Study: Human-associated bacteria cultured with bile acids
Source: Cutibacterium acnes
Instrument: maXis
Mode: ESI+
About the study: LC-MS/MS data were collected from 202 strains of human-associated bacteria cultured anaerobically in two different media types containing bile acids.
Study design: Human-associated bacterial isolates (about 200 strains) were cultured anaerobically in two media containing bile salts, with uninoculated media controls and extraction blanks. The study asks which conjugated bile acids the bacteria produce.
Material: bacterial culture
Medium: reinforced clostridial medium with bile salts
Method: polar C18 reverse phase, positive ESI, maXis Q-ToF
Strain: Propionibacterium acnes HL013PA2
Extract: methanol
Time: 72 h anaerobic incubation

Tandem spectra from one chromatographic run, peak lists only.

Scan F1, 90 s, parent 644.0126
155.0883   21 / 173.1336   19 / 175.1184   38 / 316.0120   19
331.1753   31 / 396.1033   24 / 414.1975   44 / 425.2331   23
425.7883   20 / 457.2054   22 / 458.2093   19 / 474.2263   34
486.2189   28 / 490.2151   19 / 500.0749   22 / 503.7524   23
519.6710   20 / 530.9673   22 / 550.2416   21 / 568.4583   20
642.2045   20 / 644.0109   100

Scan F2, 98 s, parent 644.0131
103.0435   27 / 107.0513   24 / 170.0453   27 / 171.1192   23
175.1178   100 / 185.0533   29 / 201.1352   24 / 204.1079   24
266.1243   25 / 300.1208   64 / 332.1024   23 / 336.3477   34
344.1235   27 / 377.6608   24 / 428.2032   29 / 431.8867   24
440.1825   33 / 457.2142   49 / 499.7064   24 / 531.2362   23
582.0128   30 / 605.6416   24

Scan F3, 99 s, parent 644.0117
84.0800   40 / 110.0711   42 / 227.1011   32 / 259.0916   28
273.1371   30 / 279.1283   28 / 284.0914   26 / 290.1221   28
300.1214   38 / 312.1414   30 / 363.0703   26 / 371.7205   26
377.0605   30 / 400.6914   26 / 415.1989   28 / 426.1587   32
457.2344   32 / 482.9890   28 / 486.1464   26 / 609.3270   26
642.2621   42 / 644.0057   100

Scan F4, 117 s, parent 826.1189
188.0715   42 / 189.0741   4 / 205.0977   12 / 206.1030   4
622.0280   100 / 623.0323   16 / 624.0297   2

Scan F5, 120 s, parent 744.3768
127.0840   17 / 129.1033   46 / 188.0712   21 / 205.0982   17
210.1099   18 / 215.1434   32 / 237.1229   28 / 273.1434   24
418.2228   19 / 446.2045   44 / 458.2053   39 / 476.2243   39
622.0286   19 / 660.3326   39 / 662.3477   21 / 672.3281   24
673.3280   30 / 690.3497   100 / 691.3489   85 / 726.3681   32
727.3670   18 / 744.3766   24

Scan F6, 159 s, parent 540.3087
86.0976   14 / 126.0563   4 / 141.1028   8 / 155.1196   11
183.1125   10 / 183.1512   5 / 195.1134   6 / 199.1091   4
200.1400   69 / 201.1443   7 / 215.1402   100 / 216.1432   13
228.1358   13 / 272.1622   6 / 308.1990   11 / 316.1884   8
331.1642   5 / 391.2348   7 / 409.2467   12 / 440.2525   5
502.2574   5 / 537.3004   13

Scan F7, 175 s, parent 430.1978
84.0456   19 / 102.0545   6 / 120.0819   7 / 199.1848   8
252.1180   8 / 260.1324   6 / 278.1549   6 / 287.1593   7
310.1600   41 / 310.6670   23 / 312.1563   6 / 316.1397   8
330.1381   12 / 366.1810   8 / 371.6631   5 / 380.6645   100
381.1676   28 / 381.6690   19 / 382.6636   7 / 407.1848   11
423.1946   9 / 430.1982   51

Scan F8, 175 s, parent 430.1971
86.0968   19 / 144.0776   6 / 149.0338   5 / 155.0795   6
261.1258   5 / 269.1247   5 / 296.1656   15 / 300.1331   7
310.1587   59 / 310.6623   18 / 316.1375   26 / 317.1374   6
365.6800   8 / 366.1709   6 / 371.6624   6 / 379.9409   6
380.6631   100 / 381.1676   52 / 381.6641   15 / 408.2002   6
423.2002   5 / 430.1970   74

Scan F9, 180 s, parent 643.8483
86.0963   24 / 101.0721   10 / 120.0792   10 / 173.1283   7
199.1096   18 / 213.1236   8 / 216.1228   7 / 227.1038   37
229.1172   13 / 279.1731   6 / 297.1765   5 / 307.1667   9
326.1718   8 / 342.1793   15 / 343.1887   6 / 344.1822   100
345.1835   13 / 455.2623   14 / 456.2664   10 / 555.3259   6
583.3235   47 / 584.3330   16

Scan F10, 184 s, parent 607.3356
86.0970   5 / 133.0612   8 / 136.0766   18 / 155.0835   7
183.1493   14 / 185.1634   12 / 213.0894   13 / 213.1597   18
217.1345   7 / 230.1142   100 / 231.1171   11 / 245.1294   9
252.1325   6 / 337.2244   23 / 338.2292   6 / 365.2205   28
366.2212   5 / 376.2179   7 / 399.2029   6 / 562.2638   4
581.3387   6 / 594.3251   13

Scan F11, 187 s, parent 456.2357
87.0992   5 / 120.0792   10 / 129.0969   4 / 136.0764   100
137.0832   6 / 200.1054   6 / 217.1285   6 / 218.1415   4
229.1644   7 / 235.1448   47 / 236.1448   12 / 245.1239   7
304.7782   4 / 326.2032   5 / 339.9121   4 / 375.4504   5
383.2231   6 / 393.1990   7 / 405.1895   5 / 405.2136   5
415.2418   7 / 439.1955   11

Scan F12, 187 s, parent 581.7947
167.1180   19 / 171.1500   42 / 173.1288   15 / 203.1208   12
368.6756   15 / 396.2180   23 / 404.2559   12 / 410.7090   16
424.6967   18 / 433.1916   15 / 482.7268   65 / 509.7577   38
523.2484   25 / 523.7685   16 / 524.2494   15 / 532.2625   76
532.7635   38 / 533.2638   34 / 571.2198   14 / 572.7874   13
573.2780   25 / 581.7949   100

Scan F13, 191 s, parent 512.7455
120.0796   17 / 136.0740   16 / 147.0821   11 / 212.1029   15
215.1471   13 / 243.1913   10 / 245.1092   13 / 245.1409   14
333.1583   10 / 374.2110   10 / 382.1795   12 / 391.6758   16
398.6666   19 / 414.7750   11 / 439.6787   10 / 441.2146   100
441.7155   27 / 442.2158   23 / 455.2696   32 / 463.2144   19
475.2639   10 / 512.7440   60

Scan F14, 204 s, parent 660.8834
86.0954   9 / 169.1329   11 / 197.1289   22 / 199.1089   18
215.1403   9 / 227.1040   45 / 229.1200   15 / 229.1533   8
296.1981   38 / 326.1733   10 / 342.1824   15 / 344.1805   100
345.1852   14 / 355.0436   14 / 367.2730   7 / 395.2624   24
454.2315   7 / 455.2657   11 / 472.2985   10 / 492.3127   9
583.3301   33 / 584.3229   12

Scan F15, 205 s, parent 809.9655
86.0967   4 / 120.0815   3 / 126.0528   4 / 197.1293   6
200.1442   5 / 229.1533   3 / 263.1390   12 / 264.1393   4
308.1923   2 / 345.8520   2 / 360.1924   100 / 361.1939   17
362.1992   5 / 467.2856   4 / 503.2017   3 / 537.3022   2
638.3488   5 / 646.8559   2 / 764.4319   3 / 765.4177   3
766.8840   2 / 795.5624   2

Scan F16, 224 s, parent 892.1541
169.1348   8 / 185.1633   8 / 226.1189   11 / 245.1161   100
312.1715   10 / 340.1588   13 / 344.1974   10 / 360.1912   8
387.2226   9 / 520.7595   7 / 583.3378   14 / 584.3243   7
594.3250   9 / 638.3603   8 / 687.3496   10 / 688.3392   8
689.8282   9 / 733.4569   7 / 804.8870   7 / 827.4355   28
829.4362   8 / 829.7618   7

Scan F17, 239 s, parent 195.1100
76.9283   4 / 91.0558   4 / 93.9830   3 / 98.0588   3
98.9829   5 / 103.0560   5 / 107.0493   24 / 108.0525   11
123.0906   5 / 131.0224   6 / 131.0832   3 / 135.0450   100
135.9466   6 / 136.0460   9 / 136.0739   4 / 138.0537   3
153.0632   5 / 154.0721   3 / 160.0266   6 / 160.9786   5
187.9412   5 / 195.1129   5

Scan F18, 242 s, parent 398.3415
97.9932   6 / 114.0918   5 / 126.1241   7 / 128.9561   5
151.0161   6 / 182.9621   5 / 183.0088   5 / 187.1122   5
192.0741   8 / 201.0089   5 / 202.8947   5 / 237.0300   5
241.0769   5 / 244.0608   6 / 252.9544   7 / 264.8983   6
311.9533   5 / 312.9484   6 / 319.3984   5 / 328.9689   7
376.0052   7 / 398.3414   100

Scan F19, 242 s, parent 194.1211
84.9598   15 / 105.0736   11 / 107.0508   35 / 113.0803   5
116.9684   4 / 131.0014   7 / 135.0452   100 / 136.0497   6
137.0481   4 / 147.0513   8 / 152.0693   6 / 160.9764   7
163.0753   6 / 168.9520   6 / 178.9248   4 / 194.1215   15

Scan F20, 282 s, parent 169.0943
84.9599   100 / 86.9643   7 / 100.0743   8 / 102.9727   11
114.9185   8 / 120.9853   12 / 155.0801   10

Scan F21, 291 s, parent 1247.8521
355.2636   3 / 373.2751   5 / 426.3213   2 / 431.2777   100
432.2811   25 / 433.2830   4 / 449.2876   7 / 632.4125   3
632.9154   3 / 817.5831   3 / 839.5645   63 / 840.5679   35
841.5699   9 / 855.5288   4 / 856.5325   3

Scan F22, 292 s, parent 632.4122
245.1558   4 / 319.2457   2 / 337.2532   5 / 355.2638   100
356.2669   22 / 357.2692   4 / 373.2747   20 / 374.2773   5
429.2293   3 / 431.2790   12 / 432.2792   3 / 437.2764   2
447.2437   14 / 448.2428   6 / 465.2534   30 / 466.2556   7
483.2640   6

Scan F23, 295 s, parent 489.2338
80.9502   22 / 192.7829   8 / 215.1770   8 / 336.8447   8
356.2700   8 / 401.0499   8 / 411.2218   21 / 411.6569   7
417.2344   8 / 429.2378   9 / 430.2235   9 / 431.2765   28
433.2403   31 / 434.2431   8 / 447.2435   36 / 449.2769   9
453.2574   30 / 456.2538   15 / 465.2482   100 / 466.2644   12
483.2546   13 / 489.2322   9

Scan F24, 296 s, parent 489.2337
80.9498   14 / 127.0742   10 / 159.1193   12 / 177.1292   10
199.1576   13 / 211.1499   9 / 213.1596   17 / 228.1431   9
262.1045   9 / 319.2421   9 / 396.0234   10 / 411.2193   13
412.2227   10 / 420.7295   11 / 429.2281   12 / 431.2759   37
433.2363   22 / 447.2425   100 / 453.2632   39 / 465.2540   87
466.2632   14 / 483.2614   14

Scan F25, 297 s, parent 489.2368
80.9489   61 / 167.1040   10 / 187.1402   11 / 319.2443   15
338.2481   9 / 402.0603   10 / 411.2283   18 / 415.2419   11
421.2490   9 / 429.2259   13 / 430.2350   15 / 431.2784   54
433.2413   20 / 447.2444   78 / 448.2527   10 / 453.2608   28
454.2517   9 / 456.2484   14 / 456.7494   16 / 465.2542   100
466.2632   23 / 483.2497   17

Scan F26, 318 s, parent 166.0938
80.0470   5 / 84.9598   100 / 102.9726   15 / 120.0826   5
120.1015   4 / 121.0828   6 / 124.0867   12 / 161.0210   8
162.0122   3 / 164.1174   4

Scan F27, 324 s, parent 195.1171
85.9485   6 / 97.9896   5 / 98.0612   5 / 107.0499   58
108.0527   9 / 120.0781   4 / 123.0882   6 / 135.0450   100
136.0481   7 / 146.9052   5 / 148.9006   5 / 149.0713   5
170.9624   8 / 175.9055   3 / 185.0525   8 / 190.9593   7

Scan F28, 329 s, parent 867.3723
90.9807   2 / 132.9879   2 / 200.9606   2 / 328.8858   2
437.1990   4 / 453.1669   100 / 454.1707   41 / 455.1652   18
456.1729   2 / 811.0034   2

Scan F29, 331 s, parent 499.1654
83.0609   100 / 98.9734   10 / 116.9873   9 / 143.0034   18
161.0146   29 / 185.0127   22 / 193.1017   9 / 199.9968   13
232.9597   10 / 233.0540   10 / 242.9074   9 / 260.0652   11
261.0390   17 / 291.0687   9 / 296.9176   10 / 303.1222   9
325.0026   10 / 360.9062   10 / 390.0724   11 / 399.0539   10
437.1940   80 / 438.2057   22

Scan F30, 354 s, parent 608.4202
195.1380   4 / 221.1565   2 / 275.2021   2 / 321.2593   2
339.2708   5 / 357.2801   100 / 358.2835   26 / 359.2810   3
394.2606   2 / 403.2687   6 / 412.2730   4 / 431.2483   13
432.2514   4 / 449.2599   23 / 450.2603   6 / 467.2699   10
468.2681   4

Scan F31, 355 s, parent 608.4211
161.1332   2 / 175.1473   3 / 189.1644   2 / 243.2113   3
275.2009   2 / 339.2681   5 / 357.2785   100 / 358.2820   31
359.2856   3 / 403.2734   7 / 403.7671   2 / 412.2719   4
412.7762   6 / 431.2459   17 / 432.2545   3 / 449.2559   23
450.2646   6 / 467.2709   14 / 468.2669   3 / 599.4130   2
608.4175   5

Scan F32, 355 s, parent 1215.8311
431.2552   3 / 437.2625   7 / 823.5391   100 / 824.5434   49
825.5422   15 / 826.5528   3 / 829.5598   12 / 830.5585   4

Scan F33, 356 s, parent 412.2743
119.0892   5 / 147.1185   6 / 149.1332   9 / 161.1355   5
163.1555   4 / 193.1217   4 / 195.1347   8 / 201.1639   7
215.1796   8 / 223.1752   5 / 229.1973   4 / 235.1699   4
243.2100   7 / 247.1742   7 / 275.2023   4 / 321.2552   8
339.2701   6 / 340.2710   5 / 357.2783   100 / 358.2834   27
359.2903   7 / 395.2262   8

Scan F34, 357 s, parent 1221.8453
437.2631   46 / 438.2675   12 / 455.2759   2 / 823.5432   8
824.5411   19 / 825.5467   20 / 826.5523   6 / 827.5284   6
829.5542   100 / 830.5618   54 / 831.5579   15 / 832.5523   4

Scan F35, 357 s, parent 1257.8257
473.2414   100 / 474.2432   25 / 475.2384   32 / 476.2410   8
829.5597   4 / 865.5309   7 / 867.5316   3

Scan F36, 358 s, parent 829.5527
123.0826   3 / 163.1503   2 / 203.1848   4 / 358.2799   2
415.2800   19 / 416.2807   3 / 433.2559   2 / 435.0836   3
435.2391   2 / 437.1386   3 / 437.1926   46 / 437.2643   100
438.1944   17 / 438.2672   29 / 439.2777   5 / 441.2220   3
455.2697   7 / 627.9047   5 / 737.5015   3 / 757.5013   6
825.5464   7 / 829.5494   37

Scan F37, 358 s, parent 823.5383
139.0403   3 / 161.0936   3 / 228.9906   3 / 244.2217   4
415.2847   5 / 431.2504   18 / 432.2575   5 / 437.2084   4
437.2719   7 / 449.2597   15 / 467.2744   6 / 472.4790   4
564.2017   4 / 601.3758   3 / 618.3945   5 / 619.3906   8
627.3876   17 / 627.8917   16 / 628.3846   5 / 629.3900   14
787.3364   3 / 823.5377   100

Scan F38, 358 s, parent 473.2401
80.9492   13 / 82.9430   5 / 127.1139   8 / 140.0670   6
148.8986   5 / 261.1941   6 / 290.9093   7 / 395.2199   6
407.0077   5 / 410.2409   5 / 413.2404   10 / 413.7432   6
415.2821   100 / 416.2820   16 / 417.2891   10 / 431.2479   21
433.2952   17 / 436.2455   5 / 437.2678   7 / 449.2601   17
450.2638   6 / 467.2641   16

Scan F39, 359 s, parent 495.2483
158.0530   8 / 166.9385   13 / 173.1336   14 / 200.8589   15
235.1280   15 / 237.1350   9 / 288.9228   10 / 339.1356   10
341.0733   15 / 357.2852   10 / 363.1472   9 / 396.2296   15
411.1975   11 / 424.2527   9 / 431.2475   12 / 432.2508   18
437.2629   100 / 438.2817   16 / 439.2759   15 / 445.2076   8
449.1344   9 / 456.2837   12

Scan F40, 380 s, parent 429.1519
90.9797   37 / 103.0169   17 / 110.0713   12 / 133.0643   10
136.9225   9 / 199.1465   9 / 226.9533   38 / 227.9531   10
241.0951   25 / 243.2018   7 / 282.8767   11 / 311.2947   100
312.8516   7

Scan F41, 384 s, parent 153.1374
98.0850   9 / 109.0790   8 / 122.1036   13 / 125.1073   10
127.0873   5 / 153.1385   100

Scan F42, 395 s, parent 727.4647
99.0463   11 / 158.9660   9 / 216.9248   8 / 233.1172   7
252.8760   10 / 264.9268   10 / 309.2388   9 / 320.8651   17
346.7916   7 / 371.7947   9 / 379.0349   10 / 388.8513   8
456.8100   9 / 503.2150   10 / 514.8752   8 / 551.4108   8
641.3633   12 / 644.2404   10 / 685.4352   8 / 723.5002   8
725.5212   11 / 727.4586   100

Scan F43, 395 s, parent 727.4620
90.9784   6 / 133.0912   7 / 154.0793   5 / 200.9549   6
211.0413   4 / 218.9176   5 / 228.9656   6 / 253.8743   6
271.8823   4 / 320.8651   5 / 321.8451   6 / 400.8946   5
416.8062   4 / 419.1510   4 / 452.8556   4 / 452.9496   5
510.8167   4 / 542.2405   5 / 617.9650   5 / 677.9432   4
725.9017   3 / 727.4602   100

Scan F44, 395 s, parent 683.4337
90.9749   10 / 158.9645   9 / 200.9536   7 / 213.0554   7
266.1371   6 / 299.0541   7 / 300.0587   6 / 310.9349   9
313.1315   8 / 334.9282   7 / 336.9308   4 / 346.2468   5
355.2449   7 / 364.8388   6 / 372.7421   5 / 414.2259   8
423.0576   4 / 424.7615   9 / 490.2935   8 / 524.8176   5
545.4237   9 / 683.4341   100

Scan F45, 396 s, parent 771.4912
158.9647   12 / 181.1199   10 / 200.9571   12 / 226.9505   63
227.1843   10 / 292.0224   11 / 294.8648   11 / 308.8503   10
333.1990   11 / 339.2734   9 / 346.2413   10 / 357.2798   26
358.2871   20 / 378.9072   13 / 413.0916   10 / 437.1831   10
446.7117   12 / 567.8283   9 / 568.9661   9 / 579.8693   9
753.4497   10 / 771.4990   100

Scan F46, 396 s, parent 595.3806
90.9731   6 / 144.0397   5 / 174.9494   4 / 184.8915   16
185.1237   6 / 185.8915   4 / 193.0033   4 / 200.9498   7
213.0609   7 / 252.8736   16 / 252.9635   5 / 254.8816   5
279.1703   5 / 324.1520   6 / 326.8902   4 / 346.7838   5
388.8519   8 / 391.2192   4 / 501.1259   4 / 532.3707   4
592.3731   6 / 595.3808   100

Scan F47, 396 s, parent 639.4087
104.0071   3 / 184.1188   4 / 184.8920   4 / 200.9506   6
205.0879   2 / 220.9335   3 / 258.1653   5 / 283.2609   3
296.0396   3 / 296.8926   3 / 301.1546   3 / 347.1710   3
369.1899   3 / 390.8676   2 / 437.2657   3 / 503.2332   2
520.3777   3 / 524.2346   3 / 553.3051   6 / 574.2550   3
637.4411   3 / 639.4072   100

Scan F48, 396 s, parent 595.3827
91.0565   7 / 104.0217   4 / 182.9626   5 / 184.8922   12
185.0502   7 / 190.9247   5 / 200.9525   7 / 226.9496   4
232.0955   4 / 247.0885   5 / 252.8732   12 / 253.8839   8
311.2939   6 / 312.3253   4 / 313.3218   5 / 320.8637   14
348.8945   4 / 446.1698   5 / 476.3344   4 / 479.2011   4
593.3799   5 / 595.3808   100

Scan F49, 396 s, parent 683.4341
90.9764   12 / 149.0415   4 / 153.0279   5 / 171.0660   4
184.8944   4 / 219.0686   4 / 223.0686   4 / 225.0390   4
226.9569   5 / 242.8561   4 / 291.1575   4 / 341.2056   4
343.2325   4 / 345.2203   5 / 386.7801   4 / 416.9183   6
446.1695   6 / 526.8727   4 / 625.4719   6 / 678.8700   4
680.6200   4 / 683.4326   100

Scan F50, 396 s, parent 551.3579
126.9494   6 / 155.0207   5 / 184.8837   5 / 190.9715   5
199.0918   4 / 229.0458   7 / 230.9267   4 / 242.9486   4
291.1823   5 / 333.1973   4 / 345.2456   4 / 347.8649   5
351.1555   4 / 416.9507   4 / 437.2751   9 / 439.1981   4
441.3644   5 / 465.2573   13 / 505.3530   4 / 547.5073   7
548.3910   6 / 551.3575   100

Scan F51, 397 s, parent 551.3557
185.0761   9 / 186.0845   9 / 199.0923   5 / 226.9551   7
233.0751   5 / 243.8486   5 / 250.1780   5 / 252.8771   7
255.0981   6 / 288.1155   6 / 293.1530   6 / 296.0141   5
296.2086   6 / 345.2401   6 / 403.2833   4 / 437.2801   5
466.2434   4 / 506.7278   7 / 530.4880   6 / 548.3971   7
548.5162   7 / 551.3554   100

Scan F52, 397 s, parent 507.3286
111.0810   9 / 113.0954   9 / 123.0416   7 / 126.0662   9
128.9514   6 / 171.0623   8 / 183.0324   6 / 184.8958   8
224.8802   8 / 243.1263   8 / 261.1311   8 / 283.2635   7
291.1680   8 / 371.1727   8 / 421.2231   6 / 461.3656   7
463.2538   8 / 504.2055   9 / 505.2078   7 / 505.2751   6
507.3269   100

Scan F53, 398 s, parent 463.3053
90.9758   8 / 123.1191   9 / 135.0085   12 / 223.0723   9
261.1838   6 / 264.2007   8 / 313.1968   5 / 324.2518   9
337.1662   6 / 341.0404   11 / 353.1506   9 / 375.2511   10
395.1846   8 / 419.2396   5 / 461.4273   5 / 463.3044   100

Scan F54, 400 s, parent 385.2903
83.0867   10 / 90.9763   9 / 184.8876   28 / 202.8968   9
219.0445   8 / 225.0465   10 / 233.1624   9 / 306.2003   6
343.2236   9 / 385.2916   100

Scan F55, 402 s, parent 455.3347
123.0351   9 / 128.9519   8 / 152.9889   6 / 161.1317   10
184.8926   46 / 187.0772   5 / 235.1318   11 / 252.8851   12
268.1214   9 / 332.1140   10 / 395.2864   6 / 417.1827   10
455.3318   100

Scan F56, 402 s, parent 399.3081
109.1009   9 / 119.0831   8 / 122.0573   5 / 123.1189   6
128.9528   8 / 159.1171   8 / 184.8887   8 / 192.0978   5
232.9132   4 / 275.1358   7 / 281.1771   8 / 284.8079   8
379.3151   6 / 399.3092   100

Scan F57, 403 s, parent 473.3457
157.0658   7 / 184.8904   8 / 185.8887   8 / 200.9514   39
245.2042   11 / 289.0844   7 / 298.2675   8 / 300.8850   5
305.1500   8 / 311.2737   8 / 343.2229   7 / 380.2356   8
413.2565   8 / 415.2891   8 / 431.2731   4 / 438.4647   13
471.3947   7 / 473.3431   100

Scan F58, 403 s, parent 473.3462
128.9539   6 / 159.0786   5 / 178.9026   5 / 179.1022   5
199.1352   6 / 200.9531   50 / 213.0618   6 / 227.9534   4
285.2028   3 / 301.0136   4 / 306.8532   3 / 309.2096   4
365.0246   5 / 380.3267   5 / 388.1599   5 / 411.2925   4
439.2669   7 / 473.3421   100

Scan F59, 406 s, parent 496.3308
90.9771   59 / 158.9646   100 / 167.9917   12 / 190.8988   9
226.9529   38 / 240.2382   11 / 294.1443   6 / 294.9373   9
305.2501   11 / 324.8078   11 / 355.1558   5 / 357.2331   9
362.9327   9 / 381.1129   6 / 434.7284   7 / 435.2891   10
477.2478   8 / 493.3095   8 / 493.3563   12 / 494.3012   5
494.5586   7 / 496.3270   98

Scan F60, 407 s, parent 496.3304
90.9777   37 / 97.1015   8 / 158.9398   7 / 158.9660   48
184.8839   7 / 195.0999   6 / 216.9425   7 / 226.9500   100
241.2758   7 / 255.1370   9 / 255.2726   6 / 294.8633   5
309.1653   5 / 309.2228   8 / 362.8391   5 / 412.2413   7
455.3456   8 / 488.8919   6 / 493.1964   6 / 493.3454   7
494.2787   7 / 494.5952   7

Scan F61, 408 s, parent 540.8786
88.0761   5 / 90.9777   10 / 110.1091   5 / 123.0437   6
129.9569   5 / 200.9535   100 / 221.1118   5 / 226.8916   6
227.9600   7 / 256.2650   15 / 262.9688   5 / 264.2694   5
281.1693   5 / 283.2617   5 / 284.2923   11 / 311.2919   10
312.2988   10 / 336.9327   8 / 471.1628   5 / 497.1554   5
538.5853   5 / 539.3008   7

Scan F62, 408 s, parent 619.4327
127.9894   5 / 268.9827   4 / 269.9409   5 / 289.9418   7
329.9641   5 / 331.9555   9 / 349.9639   5 / 351.9713   6
393.9678   19 / 413.9772   10 / 415.9776   8 / 416.9550   5
455.9899   8 / 457.9857   6 / 475.9959   8 / 477.9878   25
540.0095   100 / 541.0068   8 / 558.0173   25 / 602.0387   5
616.4437   4 / 619.4365   16

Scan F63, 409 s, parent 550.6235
136.0222   6 / 174.9504   4 / 184.8855   6 / 184.9755   5
200.9534   6 / 216.9175   8 / 226.9507   7 / 228.0621   6
236.9348   6 / 259.1121   10 / 272.0154   7 / 282.8423   6
348.2318   6 / 396.9916   5 / 437.1148   5 / 438.2728   6
485.1252   12 / 505.1129   7 / 547.3880   11 / 547.4180   9
547.8239   6 / 550.6286   100
